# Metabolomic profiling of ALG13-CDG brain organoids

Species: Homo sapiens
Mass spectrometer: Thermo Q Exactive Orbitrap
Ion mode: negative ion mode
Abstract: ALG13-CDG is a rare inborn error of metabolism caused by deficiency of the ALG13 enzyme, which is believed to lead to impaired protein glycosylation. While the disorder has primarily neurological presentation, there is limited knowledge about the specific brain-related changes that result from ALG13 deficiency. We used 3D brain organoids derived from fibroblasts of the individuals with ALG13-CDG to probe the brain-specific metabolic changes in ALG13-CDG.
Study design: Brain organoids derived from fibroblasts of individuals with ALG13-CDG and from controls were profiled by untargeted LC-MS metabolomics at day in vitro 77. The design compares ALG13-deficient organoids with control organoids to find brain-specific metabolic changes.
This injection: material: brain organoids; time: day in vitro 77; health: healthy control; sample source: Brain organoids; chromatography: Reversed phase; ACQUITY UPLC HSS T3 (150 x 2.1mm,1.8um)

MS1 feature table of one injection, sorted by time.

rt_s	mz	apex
886	230.869	4.7e5
886	259.839	4.5e5
886	194.928	3.2e6
886	216.909	1.8e6
886	200.945	4.2e5
887	196.885	1.5e6
887	98.956	1.5e6
887	200.859	6.5e5
889	141.056	1.8e6
889	178.963	6.1e5
889	187.061	5.5e5
890	155.072	6.2e6
890	147.020	6.0e5
892	153.056	9.1e6
892	214.181	5.3e6
892	116.983	1.6e6
892	109.066	1.2e6
892	282.953	1.1e6
893	284.911	9.7e5
893	558.065	1.7e6
894	205.035	2.8e6
895	184.986	7.8e6
895	127.077	5.2e6
895	113.061	1.7e6
896	181.992	5.5e5
896	284.111	9.0e5
896	302.033	6.4e5
897	206.968	4.8e5
897	130.944	9.6e6
898	145.014	4.9e6
898	168.991	1.5e6
899	171.066	1.3e6
899	88.988	6.1e6
899	156.067	1.2e6
900	212.075	1.4e7
900	119.035	5.1e6
902	280.158	2.1e6
902	128.080	4.2e5
903	170.991	5.5e5
904	133.014	1.3e7
904	173.082	7.8e6
904	111.082	5.0e6
904	129.092	1.0e6
904	260.150	5.4e5
905	402.995	1.4e6
905	155.072	8.5e6
905	127.077	5.4e6
905	175.098	4.7e6
905	145.087	4.0e6
906	200.129	1.3e6
907	177.041	5.6e5
908	130.944	1.1e7
908	145.014	4.1e6
908	156.075	6.8e5
910	145.087	6.0e6
910	175.098	5.7e6
911	158.893	5.8e5
911	130.944	1.0e7
913	212.075	1.4e7
913	185.009	3.8e6
913	113.022	1.5e6
913	97.030	6.2e5
914	130.944	1.2e7
914	133.014	1.1e7
914	127.077	5.2e6
914	145.014	3.6e6
914	132.924	3.2e6
914	161.082	8.5e5
914	99.006	7.4e5
918	175.098	8.2e6
918	119.035	5.5e6
918	209.067	6.7e5
918	181.010	4.9e5
918	185.082	4.4e5
919	133.014	1.1e7
920	130.944	1.1e7
921	208.134	2.6e6
922	145.087	1.5e7
922	119.035	4.6e6
923	116.929	1.6e7
925	352.158	6.5e5
926	228.160	6.2e5
927	130.944	1.1e7
927	133.014	8.9e6
928	127.077	4.6e6
928	165.019	5.5e5
929	143.035	6.0e6
929	115.040	5.9e6
929	116.921	2.9e6
930	130.944	1.1e7
931	227.090	5.8e5
932	133.014	8.0e6
932	127.077	4.3e6
933	143.035	9.7e6
934	119.035	4.5e6
935	133.014	7.7e6
936	143.035	1.2e7
938	145.087	1.5e7
938	173.009	6.4e6
939	259.202	4.4e5
